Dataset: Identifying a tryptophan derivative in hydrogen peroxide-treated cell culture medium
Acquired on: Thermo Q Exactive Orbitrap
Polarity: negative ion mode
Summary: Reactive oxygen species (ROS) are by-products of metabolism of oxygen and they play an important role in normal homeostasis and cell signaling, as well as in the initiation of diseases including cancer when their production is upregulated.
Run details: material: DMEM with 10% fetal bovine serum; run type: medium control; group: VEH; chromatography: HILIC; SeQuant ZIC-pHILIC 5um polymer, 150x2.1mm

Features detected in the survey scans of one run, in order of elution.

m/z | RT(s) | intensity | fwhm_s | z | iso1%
725.8092 | 1484 | 1.5e5 | 16 | - | -
833.7464 | 1484 | 1.5e5 | 23 | - | -
347.7676 | 1484 | 1.4e5 | 24 | - | -
648.1194 | 1484 | 1.4e5 | 23 | - | -
296.9193 | 1484 | 1.3e5 | 33 | - | -
628.5270 | 1484 | 1.2e5 | 30 | - | -
494.3711 | 1484 | 1.1e5 | 19 | - | -
279.3472 | 1484 | 1.1e5 | 28 | - | -
226.2718 | 1484 | 1.0e5 | 15 | - | -
704.1079 | 1484 | 9.3e4 | 20 | - | -
432.8571 | 1484 | 8.0e4 | 26 | - | -
283.9127 | 1484 | 7.6e4 | 30 | - | -
73.2589 | 1484 | 6.5e4 | 27 | - | -
69.8372 | 1484 | 5.7e4 | 14 | - | -
886.7284 | 1486 | 2.1e5 | 21 | - | -
716.7896 | 1486 | 2.1e5 | 11 | - | -
163.0729 | 1486 | 1.6e5 | 21 | - | -
207.9528 | 1486 | 1.5e5 | 34 | - | -
182.9992 | 1486 | 1.5e5 | 16 | - | -
208.9536 | 1486 | 1.2e5 | 30 | - | -
379.8742 | 1486 | 1.1e5 | 32 | - | -
269.0040 | 1486 | 1.0e5 | 32 | - | -
402.3720 | 1486 | 1.0e5 | 14 | - | -
121.8809 | 1486 | 8.9e4 | 37 | - | -
138.4239 | 1486 | 8.1e4 | 36 | - | -
101.9887 | 1486 | 6.9e4 | 15 | - | -
80.0686 | 1486 | 5.6e4 | 7 | - | -
313.9177 | 1488 | 1.9e5 | 32 | - | -
115.4436 | 1488 | 8.7e4 | 26 | - | -
384.8762 | 1488 | 8.5e4 | 33 | - | -
461.7778 | 1488 | 8.5e4 | 14 | - | -
745.8177 | 1488 | 7.4e4 | 26 | - | -
78.2940 | 1488 | 6.4e4 | 32 | - | -
79.9977 | 1488 | 6.0e4 | 39 | - | -
436.8357 | 1488 | 4.5e4 | 20 | - | -
84.9896 | 1490 | 2.1e5 | 44 | - | -
686.7786 | 1490 | 1.6e5 | 19 | - | -
303.9029 | 1490 | 1.5e5 | 14 | - | -
109.0396 | 1490 | 1.3e5 | 30 | - | -
82.9736 | 1490 | 1.1e5 | 15 | - | -
577.8517 | 1490 | 1.1e5 | 30 | - | -
417.8562 | 1490 | 9.6e4 | 37 | - | -
186.9715 | 1491 | 1.9e5 | 42 | - | -
166.9956 | 1491 | 1.8e5 | 36 | - | -
291.8955 | 1491 | 1.7e5 | 24 | - | -
145.0508 | 1491 | 1.3e5 | 15 | - | -
438.8654 | 1491 | 7.3e4 | 17 | - | -
364.8735 | 1493 | 1.5e5 | 35 | - | -
311.8973 | 1493 | 8.5e4 | 23 | - | -
92.0243 | 1493 | 8.4e4 | 97 | - | -
178.9622 | 1493 | 7.8e4 | 21 | - | -
452.8530 | 1493 | 6.8e4 | 23 | - | -
342.8978 | 1493 | 6.0e4 | 9 | - | -
226.9364 | 1493 | 5.3e4 | 21 | - | -
80.0687 | 1493 | 4.4e4 | 9 | - | -
326.8920 | 1494 | 9.8e4 | 18 | - | -
101.0597 | 1494 | 7.6e4 | 20 | - | -
312.8872 | 1494 | 6.4e4 | 10 | - | -
133.8896 | 1494 | 4.3e4 | 6 | - | -
93.9893 | 1494 | 3.2e4 | 10 | - | -
91.0389 | 1495 | 1.6e5 | 11 | - | -
397.8598 | 1495 | 1.2e5 | 38 | - | -
255.2329 | 1495 | 6.7e4 | 21 | - | -
370.8635 | 1495 | 5.7e4 | 13 | - | -
162.8452 | 1495 | 5.2e4 | 6 | - | -
434.8437 | 1495 | 5.0e4 | 10 | - | -
398.8730 | 1495 | 4.6e4 | 13 | - | -
311.8916 | 1497 | 1.5e5 | 40 | - | -
238.9127 | 1497 | 9.2e4 | 12 | - | -
292.9085 | 1497 | 7.0e4 | 20 | - | -
286.9225 | 1497 | 5.7e4 | 14 | - | -
352.8943 | 1497 | 5.2e4 | 11 | - | -
330.8707 | 1497 | 5.0e4 | 12 | - | -
310.8777 | 1497 | 4.6e4 | 16 | - | -
402.8838 | 1497 | 3.6e4 | 6 | - | -
188.8926 | 1498 | 1.9e5 | 25 | - | -
250.9202 | 1498 | 1.3e5 | 10 | - | -
409.8669 | 1498 | 5.9e4 | 9 | - | -
355.8731 | 1498 | 5.5e4 | 13 | - | -
474.8488 | 1498 | 4.7e4 | 7 | - | -
365.8699 | 1498 | 4.6e4 | 9 | - | -
224.9155 | 1498 | 4.2e4 | 15 | - | -
118.9505 | 1498 | 2.2e4 | 12 | - | -
184.9224 | 1499 | 6.8e4 | 30 | - | -
312.9022 | 1499 | 5.9e4 | 9 | - | -
350.8703 | 1499 | 4.7e4 | 9 | - | -
293.9063 | 1499 | 3.6e4 | 7 | - | -
247.9304 | 1499 | 2.5e4 | 12 | - | -
80.9641 | 1500 | 7.3e4 | 140 | - | -
419.8673 | 1500 | 4.2e4 | 10 | - | -
262.9075 | 1501 | 1.5e5 | 37 | - | -
114.9352 | 1501 | 1.5e5 | 142 | - | -
328.8795 | 1501 | 1.2e5 | 19 | - | -
394.8515 | 1501 | 6.8e4 | 19 | - | -
94.9631 | 1501 | 4.7e4 | 12 | - | -
200.9567 | 1503 | 1.9e5 | 26 | - | -
246.9297 | 1503 | 1.3e5 | 29 | - | -
196.9351 | 1503 | 5.7e4 | 20 | - | -
181.9582 | 1503 | 3.3e4 | 6 | - | -
159.0653 | 1503 | 2.3e4 | 19 | - | -
